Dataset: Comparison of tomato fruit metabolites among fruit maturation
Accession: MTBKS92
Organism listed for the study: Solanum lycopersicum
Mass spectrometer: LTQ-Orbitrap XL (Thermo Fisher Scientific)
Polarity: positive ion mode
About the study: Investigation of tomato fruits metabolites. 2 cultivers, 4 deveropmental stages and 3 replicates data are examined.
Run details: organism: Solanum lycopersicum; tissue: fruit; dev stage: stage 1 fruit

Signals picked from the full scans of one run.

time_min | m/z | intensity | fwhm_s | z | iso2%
2.54 | 170.009 | 3.3e4 | 18 | - | -
2.56 | 121.078 | 1.6e5 | 14 | - | -
2.56 | 550.164 | 9.4e4 | 13 | - | -
2.56 | 578.245 | 6.7e4 | 14 | - | -
2.56 | 165.590 | 5.1e4 | 14 | - | -
2.56 | 166.295 | 3.6e4 | 8 | - | -
2.56 | 166.326 | 3.5e4 | 15 | - | -
2.56 | 190.102 | 3.4e4 | 23 | - | -
2.56 | 198.464 | 3.3e4 | 18 | - | -
2.58 | 199.265 | 1.6e5 | 20 | - | -
2.58 | 327.058 | 1.3e5 | 13 | - | -
2.58 | 190.069 | 9.5e4 | 21 | - | -
2.58 | 190.076 | 8.9e4 | 20 | - | -
2.58 | 190.073 | 8.5e4 | 23 | - | -
2.58 | 121.083 | 8.1e4 | 12 | - | -
2.58 | 190.080 | 7.8e4 | 21 | - | -
2.58 | 578.061 | 7.7e4 | 9 | - | -
2.58 | 190.084 | 7.0e4 | 21 | - | -
2.58 | 578.227 | 6.6e4 | 17 | - | -
2.58 | 190.090 | 5.5e4 | 20 | - | -
2.58 | 578.331 | 5.0e4 | 17 | - | -
2.58 | 793.883 | 4.1e4 | 19 | - | -
2.58 | 199.183 | 4.0e4 | 20 | - | -
2.58 | 199.278 | 3.9e4 | 18 | - | -
2.58 | 190.013 | 3.4e4 | 19 | - | -
2.61 | 578.260 | 9.1e4 | 18 | - | -
2.61 | 250.039 | 8.9e4 | 20 | - | -
2.61 | 578.272 | 8.6e4 | 11 | - | -
2.61 | 192.066 | 8.3e4 | 11 | - | -
2.61 | 166.335 | 8.2e4 | 9 | - | -
2.61 | 685.281 | 7.8e4 | 13 | - | -
2.61 | 107.049 | 7.8e4 | 17 | - | -
2.61 | 578.340 | 7.2e4 | 10 | - | -
2.61 | 198.468 | 7.1e4 | 9 | - | -
2.61 | 578.373 | 6.3e4 | 17 | - | -
2.61 | 680.035 | 6.0e4 | 19 | - | -
2.61 | 190.093 | 5.5e4 | 25 | - | -
2.61 | 166.584 | 5.1e4 | 15 | - | -
2.61 | 520.202 | 4.6e4 | 14 | - | -
2.61 | 138.091 | 4.5e4 | 21 | - | -
2.61 | 165.838 | 4.5e4 | 15 | - | -
2.63 | 120.077 | 2.7e5 | 10 | - | -
2.63 | 120.085 | 2.3e5 | 18 | - | -
2.63 | 120.075 | 2.3e5 | 17 | - | -
2.63 | 570.218 | 8.3e4 | 17 | - | -
2.63 | 120.071 | 8.2e4 | 17 | - | -
2.63 | 578.296 | 7.9e4 | 8 | - | -
2.63 | 534.191 | 6.8e4 | 14 | - | -
2.63 | 385.085 | 5.7e4 | 17 | - | -
2.63 | 556.363 | 3.7e4 | 13 | - | -
2.65 | 209.092 | 1.0e5 | 15 | - | -
2.65 | 121.078 | 9.0e4 | 4 | - | -
2.65 | 578.400 | 7.7e4 | 11 | - | -
2.65 | 578.499 | 6.2e4 | 8 | - | -
2.65 | 198.473 | 5.4e4 | 23 | - | -
2.67 | 382.186 | 1.3e5 | 18 | - | -
2.67 | 457.030 | 4.3e4 | 11 | - | -
2.67 | 133.061 | 3.5e4 | 27 | - | -
2.69 | 578.317 | 6.2e4 | 14 | - | -
2.69 | 166.109 | 5.5e4 | 6 | - | -
2.71 | 327.065 | 9.4e4 | 17 | - | -
2.71 | 328.139 | 5.2e4 | 21 | - | -
2.73 | 422.165 | 4.7e4 | 9 | - | -
2.75 | 327.077 | 4.5e4 | 9 | - | -
2.75 | 192.102 | 3.7e4 | 14 | - | -
2.77 | 199.096 | 1.1e5 | 13 | - | -
2.77 | 234.134 | 6.2e4 | 12 | - | -
2.77 | 193.034 | 6.0e4 | 39 | - | -
2.80 | 262.165 | 7.1e4 | 17 | - | -
2.84 | 578.156 | 3.5e4 | 14 | - | -
2.87 | 342.141 | 9.2e4 | 18 | - | -
2.87 | 210.061 | 8.4e4 | 47 | - | -
2.87 | 139.112 | 4.4e4 | 65 | - | -
2.87 | 182.081 | 4.1e4 | 30 | - | -
2.87 | 196.091 | 4.0e4 | 60 | - | -
2.87 | 578.147 | 3.6e4 | 8 | - | -
2.91 | 327.053 | 6.4e4 | 12 | - | -
2.91 | 129.055 | 4.6e4 | 29 | - | -
2.94 | 155.107 | 9.0e4 | 190 | - | -
2.97 | 171.102 | 8.2e4 | 311 | - | -
2.99 | 204.123 | 5.7e4 | 142 | - | -
2.99 | 106.992 | 4.1e4 | 79 | - | -
2.99 | 578.309 | 3.8e4 | 33 | - | -
3.02 | 113.060 | 1.2e5 | 28 | - | -
3.02 | 310.150 | 7.5e4 | 18 | - | -
3.02 | 232.154 | 5.1e4 | 70 | - | -
3.02 | 104.107 | 4.9e4 | 34 | - | -
3.02 | 578.364 | 3.4e4 | 31 | - | -
3.05 | 251.034 | 6.6e4 | 82 | - | -
3.05 | 327.074 | 6.6e4 | 16 | - | -
3.05 | 131.070 | 5.4e4 | 24 | - | -
3.05 | 280.995 | 4.8e4 | 90 | - | -
3.05 | 578.636 | 3.3e4 | 11 | - | -
3.07 | 199.263 | 7.1e4 | 16 | - | -
3.07 | 265.023 | 6.4e4 | 91 | - | -
3.07 | 231.123 | 3.8e4 | 30 | - | -
3.07 | 288.180 | 3.3e4 | 17 | - | -
3.10 | 123.080 | 1.3e5 | 186 | - | -
3.10 | 578.431 | 4.4e4 | 16 | - | -
3.10 | 251.139 | 4.3e4 | 16 | - | -
